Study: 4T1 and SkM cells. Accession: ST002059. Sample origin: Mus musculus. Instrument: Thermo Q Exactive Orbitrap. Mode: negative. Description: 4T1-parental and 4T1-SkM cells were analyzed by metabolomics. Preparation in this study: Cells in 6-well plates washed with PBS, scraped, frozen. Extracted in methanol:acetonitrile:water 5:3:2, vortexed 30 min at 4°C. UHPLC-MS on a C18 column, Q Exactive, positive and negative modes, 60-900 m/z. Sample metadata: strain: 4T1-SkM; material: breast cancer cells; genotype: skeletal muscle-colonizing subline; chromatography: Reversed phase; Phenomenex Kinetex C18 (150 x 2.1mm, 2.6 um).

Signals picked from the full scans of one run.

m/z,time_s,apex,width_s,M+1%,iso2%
190.014,23,2.5e3,7,-,-
156.077,23,2.1e3,5,-,-
187.072,24,4.2e3,14,-,-
111.044,24,3.8e3,12,-,-
147.019,24,3.5e3,13,-,-
130.013,24,3.3e3,4,-,-
160.035,24,2.9e3,4,-,-
180.077,24,2.7e3,8,-,-
129.066,24,2.3e3,4,-,-
157.024,24,3.2e3,5,-,-
129.018,25,4.1e3,9,-,-
104.011,25,2.5e3,3,-,-
110.974,25,2.8e3,22,-,-
144.074,26,3.2e3,7,-,-
143.914,26,3.2e3,26,-,-
123.044,26,3.0e3,9,-,-
124.000,26,2.7e3,9,-,-
127.995,26,2.2e3,6,-,-
91.029,26,7.2e4,6,-,-
232.965,26,4.1e3,26,-,-
244.874,26,3.2e3,3,-,-
160.061,26,3.1e3,6,-,-
123.030,26,2.5e3,8,-,-
157.050,27,3.4e3,9,-,-
163.039,27,2.4e3,7,-,-
180.033,27,2.2e3,5,-,-
185.092,27,3.4e3,25,-,-
155.082,27,3.3e3,14,-,-
242.873,27,2.7e3,4,-,-
107.037,27,2.7e3,17,-,-
204.903,27,2.7e3,4,-,-
234.975,28,4.2e3,19,-,-
130.013,28,3.6e3,4,-,-
101.979,28,3.4e3,13,-,-
253.987,28,3.2e3,4,-,-
116.042,28,3.0e3,20,-,-
149.023,28,3.0e3,9,-,-
184.097,28,2.6e3,5,-,-
125.054,28,2.5e3,4,-,-
252.103,28,2.4e3,6,-,-
